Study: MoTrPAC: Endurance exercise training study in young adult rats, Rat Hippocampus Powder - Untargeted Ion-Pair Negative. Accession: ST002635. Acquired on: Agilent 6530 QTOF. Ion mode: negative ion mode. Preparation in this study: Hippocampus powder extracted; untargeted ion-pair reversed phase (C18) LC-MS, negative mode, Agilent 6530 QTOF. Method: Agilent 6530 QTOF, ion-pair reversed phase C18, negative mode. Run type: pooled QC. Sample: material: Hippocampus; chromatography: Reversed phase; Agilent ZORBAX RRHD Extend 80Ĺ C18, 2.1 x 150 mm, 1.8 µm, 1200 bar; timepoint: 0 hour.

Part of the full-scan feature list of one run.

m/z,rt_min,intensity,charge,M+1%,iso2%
910.423,1.33,1.3e4,1,53,21
523.271,1.33,1.1e4,1,25,-
649.297,1.33,1.0e4,1,35,-
261.132,1.33,9.9e3,-,-,-
88.041,1.33,7.8e3,-,-,-
916.479,1.33,6.9e3,1,39,-
1047.548,1.33,5.2e3,-,-,-
851.402,1.35,8.6e3,1,33,-
585.217,1.40,9.2e3,-,-,-
265.027,1.40,4.8e3,-,-,-
313.128,1.40,4.6e3,-,-,-
847.355,1.40,4.3e3,1,34,-
595.166,1.41,6.3e3,1,25,-
778.232,1.41,4.9e3,1,23,-
281.031,1.43,1.4e4,-,-,-
464.097,1.43,1.2e4,-,-,-
140.012,1.43,9.1e3,-,-,-
736.186,1.43,8.5e3,1,29,-
323.078,1.43,7.5e3,1,10,-
877.205,1.43,5.1e3,1,32,-
605.116,1.50,1.1e4,-,-,-
929.201,1.50,4.4e3,1,28,13
788.181,1.51,5.8e3,1,27,-
768.117,1.51,4.5e3,1,25,-
887.154,1.55,5.9e3,1,27,11
1028.172,1.55,5.3e3,1,31,17
845.107,1.55,5.2e3,-,-,-
909.135,1.56,4.7e3,1,22,-
444.032,1.58,4.4e3,1,17,-
116.929,1.78,9.0e3,-,-,-
151.026,2.20,1.3e4,1,8,-
374.157,2.38,2.0e4,1,18,-
380.177,2.38,4.9e3,-,-,-
436.243,2.38,4.8e3,-,-,-
283.165,2.38,4.7e3,-,-,-
561.170,2.38,4.6e3,1,28,41
243.063,2.40,2.5e4,1,11,-
396.139,2.40,9.8e3,1,20,-
549.216,2.40,4.5e3,1,25,-
487.132,2.45,2.3e4,1,18,-
366.999,3.63,4.5e3,1,29,14
99.926,3.66,6.2e3,-,-,-
183.971,3.68,1.9e4,-,-,-
414.127,3.69,4.8e3,1,22,-
146.046,3.71,4.9e4,1,8,1
331.047,3.73,5.4e3,1,26,-
102.056,3.74,6.7e3,1,13,-
215.961,3.76,1.0e4,1,19,-
115.921,3.76,7.2e3,-,-,-
245.971,3.79,1.9e4,-,-,-
132.924,3.79,7.3e3,-,-,-
201.981,3.79,4.7e3,-,-,-
116.929,4.14,5.0e3,-,-,-
132.924,4.26,8.3e3,-,-,-
231.956,4.28,9.6e3,1,20,6
99.926,4.28,7.6e3,-,-,-
132.031,4.28,5.2e3,-,-,-
115.921,4.29,1.5e4,-,-,-
143.976,4.29,6.9e3,-,-,-
116.929,4.66,6.4e3,-,-,-
158.940,4.69,5.4e3,-,-,-
980.017,4.74,2.5e5,1,21,4
1037.930,4.74,2.7e4,1,34,10
1079.941,4.74,1.5e4,1,35,11
955.971,4.74,1.0e4,-,-,-
1051.945,4.74,8.9e3,1,32,8
1040.039,4.74,8.2e3,-,-,-
1122.958,4.74,4.6e3,1,47,-
547.121,4.84,1.3e4,1,22,6
487.101,4.86,9.7e3,1,26,6
605.037,4.89,4.6e3,1,35,-
445.054,5.22,1.3e4,1,16,5
273.038,5.56,2.6e4,1,10,4
175.025,5.67,1.7e4,1,14,-
440.106,5.69,2.5e4,1,19,-
533.187,5.69,1.2e4,1,30,5
493.018,5.69,6.4e3,1,27,-
587.104,5.69,6.0e3,1,26,-
173.009,5.69,4.5e3,-,-,-
586.098,5.71,8.9e3,-,-,-
134.047,5.71,6.0e3,-,-,-
1087.324,5.72,4.9e3,1,49,27
191.020,5.87,6.1e3,1,10,-
617.205,5.89,1.6e4,1,29,-
308.099,5.89,1.5e4,1,13,-
500.126,5.89,1.1e4,1,23,-
554.150,5.90,1.7e4,-,-,-
245.043,5.90,1.1e4,1,5,-
582.068,5.94,7.8e3,1,22,6
406.076,5.94,7.2e3,-,-,-
680.044,5.94,6.8e3,1,9,-
194.947,5.95,5.9e4,-,-,-
78.960,5.95,1.2e4,-,-,-
639.766,5.95,5.5e3,-,-,-
560.142,5.95,4.9e3,1,33,-
96.970,5.97,3.5e4,-,-,-
292.924,5.97,2.8e4,-,-,-
176.936,5.97,2.0e4,-,-,-
390.901,5.97,1.9e4,-,-,-
488.878,5.97,1.3e4,-,-,-
